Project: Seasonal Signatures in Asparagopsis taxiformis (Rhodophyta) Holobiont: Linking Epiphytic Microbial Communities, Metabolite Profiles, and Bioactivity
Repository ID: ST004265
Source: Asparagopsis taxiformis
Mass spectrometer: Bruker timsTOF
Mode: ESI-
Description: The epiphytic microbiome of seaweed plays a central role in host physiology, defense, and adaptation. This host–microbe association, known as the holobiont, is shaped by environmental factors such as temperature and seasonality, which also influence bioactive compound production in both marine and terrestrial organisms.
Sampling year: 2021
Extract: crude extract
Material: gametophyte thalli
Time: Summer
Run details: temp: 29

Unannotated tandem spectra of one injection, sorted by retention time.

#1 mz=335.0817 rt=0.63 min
126.904 / 1.000
275.060 / 0.187
141.001 / 0.129
173.033 / 0.061
170.976 / 0.057
253.094 / 0.057

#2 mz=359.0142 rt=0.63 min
217.004 / 1.000
156.927 / 0.495
158.926 / 0.281
201.026 / 0.272
173.011 / 0.257
126.905 / 0.162
157.037 / 0.156
172.843 / 0.153
230.809 / 0.150
236.874 / 0.150
174.990 / 0.141
143.980 / 0.135
154.927 / 0.122

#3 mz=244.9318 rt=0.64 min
155.036 / 1.000

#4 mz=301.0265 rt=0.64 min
159.014 / 1.000
201.027 / 0.347
193.877 / 0.313
221.872 / 0.238
115.025 / 0.200
127.005 / 0.177
178.886 / 0.177
223.871 / 0.174
160.018 / 0.162
131.014 / 0.151
161.015 / 0.151

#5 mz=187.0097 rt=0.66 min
143.019 / 1.000
141.005 / 0.261

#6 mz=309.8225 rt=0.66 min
126.905 / 1.000
168.947 / 0.254
101.023 / 0.214

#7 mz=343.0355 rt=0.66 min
201.024 / 1.000
202.028 / 0.234
157.036 / 0.156
126.905 / 0.112
203.025 / 0.064
324.156 / 0.043
237.826 / 0.041

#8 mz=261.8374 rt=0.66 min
126.905 / 1.000
218.830 / 0.279
172.843 / 0.149
134.939 / 0.119

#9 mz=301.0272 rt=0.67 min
223.869 / 1.000
221.873 / 0.982
159.014 / 0.875
193.875 / 0.509
102.914 / 0.491
201.005 / 0.491
129.016 / 0.464
201.025 / 0.464
126.904 / 0.393
202.028 / 0.366
254.800 / 0.330

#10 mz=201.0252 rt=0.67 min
157.036 / 1.000
113.045 / 0.421
158.035 / 0.225

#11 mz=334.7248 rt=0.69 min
126.904 / 1.000
334.728 / 0.156
275.062 / 0.067
214.910 / 0.055

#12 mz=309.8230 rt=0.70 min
126.905 / 1.000
168.945 / 0.259
128.931 / 0.145
182.885 / 0.125

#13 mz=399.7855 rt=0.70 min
164.069 / 1.000
174.841 / 1.000
154.931 / 0.958
172.842 / 0.958

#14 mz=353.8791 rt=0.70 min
126.906 / 1.000
154.930 / 0.821

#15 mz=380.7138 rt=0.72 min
126.905 / 1.000
380.713 / 0.112

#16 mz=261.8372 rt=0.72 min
126.904 / 1.000
218.832 / 0.447
200.838 / 0.135

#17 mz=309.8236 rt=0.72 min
126.905 / 1.000
168.947 / 0.254
128.935 / 0.113

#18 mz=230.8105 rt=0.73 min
126.906 / 1.000
170.945 / 0.396
230.812 / 0.326

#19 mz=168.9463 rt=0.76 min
168.944 / 1.000
140.953 / 0.226

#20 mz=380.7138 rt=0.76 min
126.905 / 1.000
380.714 / 0.130

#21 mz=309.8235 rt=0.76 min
126.905 / 1.000
168.949 / 0.115

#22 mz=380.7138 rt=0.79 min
126.905 / 1.000
380.713 / 0.126

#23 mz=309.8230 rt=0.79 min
126.904 / 1.000
128.932 / 0.125
126.937 / 0.078
168.947 / 0.077
185.025 / 0.056
126.931 / 0.053
145.000 / 0.049
226.878 / 0.048

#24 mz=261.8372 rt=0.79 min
126.904 / 1.000

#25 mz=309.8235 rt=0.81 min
126.905 / 1.000
168.946 / 0.170

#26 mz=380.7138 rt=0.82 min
126.905 / 1.000
380.714 / 0.102

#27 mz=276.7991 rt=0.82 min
126.905 / 1.000
276.799 / 0.529

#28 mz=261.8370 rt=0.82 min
126.905 / 1.000
214.894 / 0.284

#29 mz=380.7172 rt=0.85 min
126.905 / 1.000
380.714 / 0.131

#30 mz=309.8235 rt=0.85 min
126.905 / 1.000
130.932 / 0.092
128.933 / 0.076
